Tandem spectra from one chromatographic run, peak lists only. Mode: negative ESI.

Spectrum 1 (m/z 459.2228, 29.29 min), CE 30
above 25% of base peak: [59.0138, 87.0090, 97.0662, 113.0609, 459.2264]

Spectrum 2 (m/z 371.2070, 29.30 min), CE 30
above 25% of base peak: [59.0139, 66.7783, 111.1536, 119.6620, 139.1391, 198.5932, 371.2111]

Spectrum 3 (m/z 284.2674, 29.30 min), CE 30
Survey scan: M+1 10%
above 25% of base peak: [284.2671]
5-25%: [55.9569, 59.0138, 65.8642, 68.3579, 109.5641]

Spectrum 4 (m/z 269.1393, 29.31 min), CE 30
above 25% of base peak: [269.1756, 269.2130, 269.2495]
5-25%: [268.2368]

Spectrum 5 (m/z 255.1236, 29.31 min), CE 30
above 25% of base peak: [155.0338, 255.1255]

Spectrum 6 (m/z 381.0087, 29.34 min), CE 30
above 25% of base peak: [61.9884, 216.9789, 217.0016]
5-25%: [70.0297, 113.8383]

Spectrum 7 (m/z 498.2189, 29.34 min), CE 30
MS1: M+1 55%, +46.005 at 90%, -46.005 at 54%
above 25% of base peak: [61.9882]
5-25%: [258.0305, 269.7836]

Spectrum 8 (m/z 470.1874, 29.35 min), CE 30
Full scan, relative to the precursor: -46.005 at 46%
above 25% of base peak: [61.9883]
5-25%: [76.9914, 133.0792, 138.4910]

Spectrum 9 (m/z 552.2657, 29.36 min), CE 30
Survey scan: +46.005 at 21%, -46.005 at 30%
above 25% of base peak: [61.9884, 100.9337]
5-25%: [153.0486, 166.0792]

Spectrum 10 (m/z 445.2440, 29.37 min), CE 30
above 25% of base peak: [59.0137, 87.0089, 157.0891, 445.2480]

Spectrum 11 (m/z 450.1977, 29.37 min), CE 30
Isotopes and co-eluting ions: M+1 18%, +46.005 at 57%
above 25% of base peak: [61.9883]
5-25%: [50.4758, 56.3726, 60.0958, 60.1397, 108.8476, 404.9318]

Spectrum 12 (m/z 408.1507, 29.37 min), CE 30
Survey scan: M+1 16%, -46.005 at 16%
above 25% of base peak: [61.9883]
5-25%: [77.0200, 293.3282, 338.7715]

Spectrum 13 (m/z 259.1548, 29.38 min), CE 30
above 25% of base peak: [59.0102, 59.0140, 73.0291, 87.0089, 99.0459, 150.0206, 259.1534]

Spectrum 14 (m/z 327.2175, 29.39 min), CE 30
above 25% of base peak: [59.0139, 87.0088, 139.0772]

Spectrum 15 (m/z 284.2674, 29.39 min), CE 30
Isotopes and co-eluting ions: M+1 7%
above 25% of base peak: [284.2686]
5-25%: [59.0141, 122.9901, 178.1521, 247.9674]

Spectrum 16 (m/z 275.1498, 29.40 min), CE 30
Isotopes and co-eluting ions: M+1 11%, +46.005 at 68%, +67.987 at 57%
above 25% of base peak: [59.0139, 99.0458, 143.0712, 275.1524]

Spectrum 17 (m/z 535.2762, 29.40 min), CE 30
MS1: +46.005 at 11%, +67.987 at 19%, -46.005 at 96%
above 25% of base peak: [61.5316, 61.9883, 76.2354, 105.7627, 113.4453, 136.2830, 147.4861, 158.9753, 194.2522]

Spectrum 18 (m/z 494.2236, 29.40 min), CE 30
above 25% of base peak: [61.9883]
5-25%: [235.9725, 236.1576, 361.3512]

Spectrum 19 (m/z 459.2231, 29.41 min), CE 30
above 25% of base peak: [57.5339, 58.9501, 59.0139, 206.6945, 459.2266]

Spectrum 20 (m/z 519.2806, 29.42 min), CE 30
above 25% of base peak: [59.0137, 61.9884, 95.9182, 100.9332, 158.9774]

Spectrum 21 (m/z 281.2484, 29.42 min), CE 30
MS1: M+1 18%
above 25% of base peak: [281.2486]
below 5%: [281.1826, 281.3309]

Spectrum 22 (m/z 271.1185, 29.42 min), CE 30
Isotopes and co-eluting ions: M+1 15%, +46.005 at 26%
above 25% of base peak: [87.0086, 271.1198]

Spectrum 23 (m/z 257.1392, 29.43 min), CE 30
above 25% of base peak: [87.0088, 257.1397]

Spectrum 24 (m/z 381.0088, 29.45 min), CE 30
above 25% of base peak: [61.9883, 217.0043]
5-25%: [107.8710, 110.9269, 119.8713, 121.0284, 125.8662, 207.1672]

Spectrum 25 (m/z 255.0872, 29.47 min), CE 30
above 25% of base peak: [157.8916]

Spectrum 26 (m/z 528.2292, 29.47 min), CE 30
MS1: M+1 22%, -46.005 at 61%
above 25% of base peak: [61.9883, 76.9226, 165.8843, 324.8815]

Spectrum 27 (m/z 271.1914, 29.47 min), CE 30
above 25% of base peak: [59.0142, 74.0718, 183.1026]

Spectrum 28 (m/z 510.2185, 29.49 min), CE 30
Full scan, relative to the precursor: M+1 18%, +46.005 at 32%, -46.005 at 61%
above 25% of base peak: [61.9881]
5-25%: [59.1142, 73.1534, 218.0774, 315.5559, 424.7835]

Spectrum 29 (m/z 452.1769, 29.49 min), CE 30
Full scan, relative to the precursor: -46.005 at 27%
above 25% of base peak: [61.9883]
5-25%: [50.2175, 55.5992, 64.1125, 71.5715, 150.1694, 184.9701, 205.5246]

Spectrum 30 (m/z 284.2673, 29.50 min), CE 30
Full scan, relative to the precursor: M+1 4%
above 25% of base peak: [284.2672]
5-25%: [59.0139, 87.0093, 178.9117, 202.9883]

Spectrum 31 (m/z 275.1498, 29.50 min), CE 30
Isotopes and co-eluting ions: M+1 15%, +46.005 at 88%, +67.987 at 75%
above 25% of base peak: [51.9567, 59.0139, 125.1677, 143.0710, 152.0423, 155.9701, 167.0844, 275.1517]

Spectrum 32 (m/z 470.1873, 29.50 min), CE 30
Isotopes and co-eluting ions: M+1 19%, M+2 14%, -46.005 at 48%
above 25% of base peak: [61.9884]
5-25%: [54.1513, 77.7544, 168.9261, 192.5557, 214.5782, 216.4564, 257.9811, 330.5531]

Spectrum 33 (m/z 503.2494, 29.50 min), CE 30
above 25% of base peak: [59.0139, 142.2195]

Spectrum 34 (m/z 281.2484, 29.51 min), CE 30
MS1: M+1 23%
above 25% of base peak: [281.2485]
below 5%: [281.1410, 281.1830, 281.3118, 281.3298]

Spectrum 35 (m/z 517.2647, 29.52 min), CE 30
above 25% of base peak: [59.0136, 97.0652, 100.9332, 113.0611, 163.9217, 347.7606]

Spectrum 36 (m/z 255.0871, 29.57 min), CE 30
above 25% of base peak: [161.0140]

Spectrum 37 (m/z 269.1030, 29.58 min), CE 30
above 25% of base peak: [143.0729]

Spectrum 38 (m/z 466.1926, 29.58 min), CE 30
above 25% of base peak: [61.9882]
5-25%: [178.1071, 184.8424, 235.9402, 386.1446]

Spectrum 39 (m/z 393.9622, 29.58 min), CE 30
above 25% of base peak: [61.9884, 142.0017, 182.8899, 217.0043]
5-25%: [345.7018]

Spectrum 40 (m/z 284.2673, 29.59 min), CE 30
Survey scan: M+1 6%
above 25% of base peak: [284.2672]
5-25%: [59.0139, 73.0294, 266.0544]

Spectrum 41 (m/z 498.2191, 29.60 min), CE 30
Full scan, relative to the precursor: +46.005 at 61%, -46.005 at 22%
above 25% of base peak: [61.9884, 97.0663, 108.5778, 188.7063]

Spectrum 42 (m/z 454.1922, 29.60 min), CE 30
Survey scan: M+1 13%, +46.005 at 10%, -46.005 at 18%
above 25% of base peak: [61.9881]
5-25%: [55.6121, 70.4367, 175.5504, 295.0466, 296.5990]

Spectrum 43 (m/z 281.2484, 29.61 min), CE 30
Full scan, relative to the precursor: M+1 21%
above 25% of base peak: [281.2485]
below 5%: [281.1408, 281.1828, 281.3305]

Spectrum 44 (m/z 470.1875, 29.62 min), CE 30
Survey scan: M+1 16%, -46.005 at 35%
above 25% of base peak: [61.9882]
5-25%: [60.0479, 93.0889]

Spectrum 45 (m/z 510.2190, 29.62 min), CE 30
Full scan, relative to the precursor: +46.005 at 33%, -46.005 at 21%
above 25% of base peak: [61.9883]
5-25%: [60.7014, 69.1156, 74.4759, 151.5060, 182.2416, 187.3099, 290.5674]

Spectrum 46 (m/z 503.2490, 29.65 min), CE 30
above 25% of base peak: [59.0138, 61.9884, 88.0526, 351.9635, 413.7683]

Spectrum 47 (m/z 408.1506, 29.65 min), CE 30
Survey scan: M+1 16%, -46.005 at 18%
above 25% of base peak: [61.9881]
5-25%: [60.0302, 89.0038, 108.0538]

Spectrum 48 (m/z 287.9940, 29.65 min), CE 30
above 25% of base peak: [59.0138]
5-25%: [55.0797, 227.9740]

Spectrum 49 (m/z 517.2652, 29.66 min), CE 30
above 25% of base peak: [59.0139, 61.9887, 73.6807, 114.2815]

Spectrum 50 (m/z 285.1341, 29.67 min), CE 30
above 25% of base peak: [59.0140, 285.1342]

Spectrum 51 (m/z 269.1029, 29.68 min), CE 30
above 25% of base peak: [179.9960]

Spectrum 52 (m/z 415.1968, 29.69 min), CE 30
above 25% of base peak: [59.0138]
5-25%: [183.9274, 209.0946, 223.8177]

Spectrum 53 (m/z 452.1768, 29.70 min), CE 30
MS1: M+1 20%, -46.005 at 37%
above 25% of base peak: [61.9883]
5-25%: [181.0909, 269.2935, 351.9731]

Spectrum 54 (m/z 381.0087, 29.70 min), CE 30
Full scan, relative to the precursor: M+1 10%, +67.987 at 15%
above 25% of base peak: [217.0026]
5-25%: [55.0443, 61.9883, 221.1109]

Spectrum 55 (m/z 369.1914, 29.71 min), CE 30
above 25% of base peak: [59.0140, 81.0058, 87.0093, 244.7949]

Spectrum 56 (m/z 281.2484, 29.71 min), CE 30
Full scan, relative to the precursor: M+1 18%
above 25% of base peak: [281.2484]
below 5%: [281.1407, 281.1825, 281.3117, 281.3301]

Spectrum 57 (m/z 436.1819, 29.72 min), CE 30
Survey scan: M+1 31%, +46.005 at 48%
above 25% of base peak: [61.9883]
5-25%: [54.7490, 113.1033, 130.7097, 142.6294, 291.4253]

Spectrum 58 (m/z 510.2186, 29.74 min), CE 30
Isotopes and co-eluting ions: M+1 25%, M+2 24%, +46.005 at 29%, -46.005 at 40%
above 25% of base peak: [61.9884, 244.1814, 248.9463, 498.7983]
5-25%: [72.9885]

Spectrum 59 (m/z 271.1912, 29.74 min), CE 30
above 25% of base peak: [53.9301, 59.0140, 84.9467, 87.0089, 97.9632, 108.0018, 211.9191, 271.1944]

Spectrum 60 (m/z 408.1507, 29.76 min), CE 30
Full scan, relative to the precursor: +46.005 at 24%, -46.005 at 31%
above 25% of base peak: [54.6664, 55.5987, 61.9884, 95.0946, 104.0792, 192.6393, 252.5090]

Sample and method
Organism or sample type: Caenorhabditis elegans
Instrument: Thermo Orbitrap ID-X Tribrid
Method: negative mode lipidomics, C18
Time: day 1 adult
Genotype: osm-8(dr170) mutant
Material: whole worms (day 1 adults)
Medium: NGM plates with OP50, 51 mM NaCl
Run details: sample source: C.Elegans tissue
Project: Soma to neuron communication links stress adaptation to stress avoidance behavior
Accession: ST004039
